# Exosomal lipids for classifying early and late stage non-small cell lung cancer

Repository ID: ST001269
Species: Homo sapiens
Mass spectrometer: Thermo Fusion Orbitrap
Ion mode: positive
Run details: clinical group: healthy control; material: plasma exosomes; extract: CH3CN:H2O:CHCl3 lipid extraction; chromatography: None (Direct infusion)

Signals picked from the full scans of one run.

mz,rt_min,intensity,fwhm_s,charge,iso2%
328.321,6.67,3.0e4,86,-,-
614.418,6.76,4.9e4,92,-,-
627.475,6.76,3.7e4,70,-,-
282.279,6.85,1.1e5,151,-,-
411.222,6.85,4.4e4,102,-,-
323.170,6.85,3.6e4,43,-,-
489.394,6.85,3.6e4,97,-,-
631.449,6.85,3.5e4,102,-,-
311.222,6.85,3.3e4,54,-,-
529.462,6.94,1.0e6,140,1,7
578.514,6.94,3.7e5,135,1,8
585.428,6.94,1.3e5,124,1,-
505.425,6.94,8.4e4,140,-,-
593.489,6.94,7.1e4,113,-,-
551.444,6.94,6.6e4,65,-,-
533.457,6.94,6.3e4,135,-,-
611.501,6.94,6.0e4,151,-,-
283.263,6.94,5.2e4,221,-,-
503.410,6.94,4.9e4,124,-,-
580.494,6.94,4.8e4,259,-,-
281.175,6.94,4.6e4,259,-,-
582.465,6.94,4.3e4,135,-,-
242.248,6.94,3.7e4,199,-,-
592.494,6.94,3.5e4,22,-,-
365.303,6.94,3.2e4,70,-,-
583.470,7.03,2.6e5,140,-,-
473.399,7.03,2.1e5,140,1,-
173.449,7.03,1.1e5,92,-,-
367.196,7.03,5.6e4,162,-,-
563.467,7.03,5.5e4,178,-,-
598.444,7.03,5.0e4,81,-,-
491.410,7.03,4.5e4,135,-,-
559.472,7.03,3.9e4,86,-,-
197.117,7.03,3.8e4,221,-,-
272.186,7.03,3.6e4,156,-,-
620.561,7.03,3.6e4,54,-,-
937.753,7.03,2.8e4,81,-,-
329.243,7.12,4.9e4,248,-,-
199.133,7.12,3.7e4,205,-,-
1215.632,7.12,3.2e4,43,-,-
